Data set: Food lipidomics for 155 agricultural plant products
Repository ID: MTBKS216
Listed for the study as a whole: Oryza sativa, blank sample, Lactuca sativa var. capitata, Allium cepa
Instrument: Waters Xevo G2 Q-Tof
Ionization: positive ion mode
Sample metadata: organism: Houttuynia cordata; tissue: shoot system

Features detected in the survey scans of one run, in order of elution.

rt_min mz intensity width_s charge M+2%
8.44 1036.911 5.5e2 1 - -
8.44 982.859 5.3e2 2 - -
8.44 864.806 5.1e2 7 - -
8.44 535.473 5.0e2 4 - -
8.44 1038.881 4.3e2 14 - -
8.44 940.808 4.3e2 3 - -
8.44 690.523 3.5e2 8 - -
8.44 947.798 3.3e2 11 - -
8.44 542.473 3.2e2 3 - -
8.44 1052.894 2.9e2 2 - -
8.44 129.100 2.8e2 4 - -
8.45 749.636 8.6e2 1 - -
8.45 835.735 8.2e2 3 - -
8.45 111.090 7.4e2 6 - -
8.45 1327.088 6.4e2 9 - -
8.45 171.149 6.1e2 7 - -
8.45 1098.941 3.5e2 3 - -
8.45 886.790 1.9e3 11 1 -
8.45 796.733 1.0e3 1 - -
8.45 783.736 8.9e2 2 - -
8.45 199.164 5.1e2 6 - -
8.45 139.120 4.2e2 9 - -
8.45 851.801 4.2e2 5 - -
8.45 792.565 4.1e2 4 - -
8.45 856.783 4.0e2 9 - -
8.45 1040.907 4.0e2 6 - -
8.45 869.763 3.7e2 5 - -
8.45 1006.879 3.5e2 3 - -
8.46 1009.865 1.1e3 3 - -
8.46 765.711 7.7e2 3 1 -
8.46 1011.870 7.4e2 5 - -
8.46 964.858 6.7e2 5 - -
8.46 975.843 5.2e2 3 - -
8.46 1128.957 3.1e2 7 - -
8.47 782.738 2.0e3 6 1 -
8.47 1009.852 1.0e3 6 - -
8.47 914.836 7.9e2 6 - -
8.47 1328.103 7.2e2 3 - -
8.48 890.809 2.1e3 4 - -
8.48 889.801 1.4e3 6 - -
